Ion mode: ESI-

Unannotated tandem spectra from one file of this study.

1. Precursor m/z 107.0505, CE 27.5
53.582 12
69.246 78
92.205 10
107.050 999

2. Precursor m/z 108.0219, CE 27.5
66.035 18
69.016 90
69.020 95
80.051 20
108.022 999

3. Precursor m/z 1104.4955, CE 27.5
78.959 27
279.233 61
452.150 26
481.152 67
493.152 20
495.168 144
496.170 27
508.174 22
535.163 23
536.170 27
551.194 385
552.196 78
572.154 38
586.171 27
595.180 33
627.210 999
628.213 152

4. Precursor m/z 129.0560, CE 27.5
61.898 205
69.454 624
69.458 999
86.586 221
98.218 280
129.056 288

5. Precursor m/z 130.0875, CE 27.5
51.522 11
52.887 12
55.660 12
67.689 12
70.111 52
85.503 13
105.124 12
130.087 999

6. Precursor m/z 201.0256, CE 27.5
59.014 999
157.036 44
201.026 87

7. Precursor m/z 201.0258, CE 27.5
59.014 999
157.036 53
201.026 96

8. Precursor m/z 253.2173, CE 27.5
70.551 29
73.817 11
82.682 11
82.843 10
85.075 13
116.929 23
235.305 11
253.217 999

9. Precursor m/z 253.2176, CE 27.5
51.913 452
116.929 999
210.033 502
253.214 804

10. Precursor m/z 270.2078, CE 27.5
70.942 6
252.197 12
270.208 999

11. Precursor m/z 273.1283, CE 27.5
78.072 176
98.034 196
167.021 175
273.130 999

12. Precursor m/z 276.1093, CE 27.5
142.174 437
194.928 999
217.872 589

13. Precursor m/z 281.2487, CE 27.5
62.291 10
65.949 9
71.156 14
108.014 10
129.213 10
281.249 999

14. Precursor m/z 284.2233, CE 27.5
266.213 13
284.223 999

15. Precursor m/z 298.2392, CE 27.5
59.014 5
70.067 6
298.239 999

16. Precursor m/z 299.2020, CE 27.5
127.094 9
291.167 9
299.202 999

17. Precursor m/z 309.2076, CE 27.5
60.913 400
61.988 999
237.897 598
309.206 956

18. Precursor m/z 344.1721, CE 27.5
50.431 213
69.594 999
98.225 277
99.606 217
110.237 203

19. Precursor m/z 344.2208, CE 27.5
72.099 372
174.080 474
256.237 395
344.221 999

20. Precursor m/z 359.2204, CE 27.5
59.014 209
148.872 21
277.217 999
278.220 119
359.220 134

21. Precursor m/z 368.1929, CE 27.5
130.088 999
131.091 37
134.047 36

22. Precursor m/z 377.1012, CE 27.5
53.231 172
54.417 152
59.014 319
61.988 329
69.557 999
78.799 188
86.263 195
90.520 178
115.731 170
287.232 212

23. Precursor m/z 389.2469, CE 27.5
51.932 844
143.979 955
206.767 872
373.763 999

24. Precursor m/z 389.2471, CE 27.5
61.995 366
70.612 534
70.615 999
79.461 367
126.180 373
166.039 352
177.809 347

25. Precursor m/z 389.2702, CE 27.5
61.988 5
69.047 43
389.270 999

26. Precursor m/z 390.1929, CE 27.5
61.988 999
217.003 717
231.826 605
360.227 544

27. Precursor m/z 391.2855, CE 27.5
373.276 13
391.286 999

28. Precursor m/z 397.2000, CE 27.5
52.082 367
59.014 639
61.988 999
71.037 636
199.170 376

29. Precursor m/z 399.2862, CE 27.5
69.965 587
69.969 999
225.792 296
373.749 385

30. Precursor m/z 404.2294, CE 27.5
61.988 955
70.617 999
97.148 431
125.498 424
370.003 422

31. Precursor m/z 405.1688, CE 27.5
69.342 999
72.246 124
114.872 137
252.486 126
270.395 127
369.194 243

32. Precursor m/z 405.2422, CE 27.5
61.988 999
92.129 344
270.872 340
364.088 436

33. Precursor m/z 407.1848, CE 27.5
57.035 486
59.014 679
96.960 999
97.987 545

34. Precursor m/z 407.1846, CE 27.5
59.014 859
161.024 999
171.103 870
312.232 702
312.378 853
343.179 853
371.877 825

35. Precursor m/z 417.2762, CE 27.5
65.482 323
70.520 999
77.842 294
83.157 323
88.709 326
375.967 338
411.840 316

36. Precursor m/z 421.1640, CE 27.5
56.547 151
61.764 135
66.507 153
70.472 436
73.802 136
75.582 142
114.002 201
158.490 166
173.936 148
224.561 170
421.163 999

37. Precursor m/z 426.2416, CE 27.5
61.988 999
107.844 742
119.948 839
341.332 759

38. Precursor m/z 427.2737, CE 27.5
50.912 914
60.021 963
165.186 985
193.811 999

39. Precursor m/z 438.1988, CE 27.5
61.988 999

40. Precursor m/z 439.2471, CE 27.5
51.429 368
59.292 370
62.542 404
68.453 388
70.630 999
94.199 395
103.347 374
188.439 419
205.311 391
255.298 450
296.397 370

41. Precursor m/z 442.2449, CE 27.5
50.894 112
61.988 169
69.024 124
69.275 159
69.278 999
72.654 106
74.183 122
125.185 130
242.641 138

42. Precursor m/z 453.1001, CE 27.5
61.988 999

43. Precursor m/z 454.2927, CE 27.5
61.988 999
121.030 31
400.179 20
436.721 20

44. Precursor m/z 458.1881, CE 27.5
61.988 999

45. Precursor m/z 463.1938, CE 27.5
61.988 999

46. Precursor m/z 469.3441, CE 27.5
55.981 999
64.051 925
75.982 801
220.106 918

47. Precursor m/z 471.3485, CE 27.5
69.106 90
98.225 20
260.042 9
471.348 999

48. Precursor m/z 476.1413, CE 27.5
61.988 999
441.112 22

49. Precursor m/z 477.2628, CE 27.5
78.959 450
128.825 150
258.716 162
279.233 999

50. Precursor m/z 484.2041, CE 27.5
61.988 999
69.183 20

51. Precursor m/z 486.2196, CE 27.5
61.988 999

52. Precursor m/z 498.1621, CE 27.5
129.056 999
156.067 100

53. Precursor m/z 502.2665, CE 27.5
61.988 999

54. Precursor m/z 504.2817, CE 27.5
61.988 999

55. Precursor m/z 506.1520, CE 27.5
61.988 999

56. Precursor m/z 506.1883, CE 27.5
61.988 999
470.297 27

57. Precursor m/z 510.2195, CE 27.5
57.034 29
61.988 999
99.045 20
121.030 68

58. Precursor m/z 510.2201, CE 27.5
61.988 999
69.037 35
211.134 38

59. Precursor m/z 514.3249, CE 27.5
61.988 999

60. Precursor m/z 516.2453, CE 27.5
61.988 999
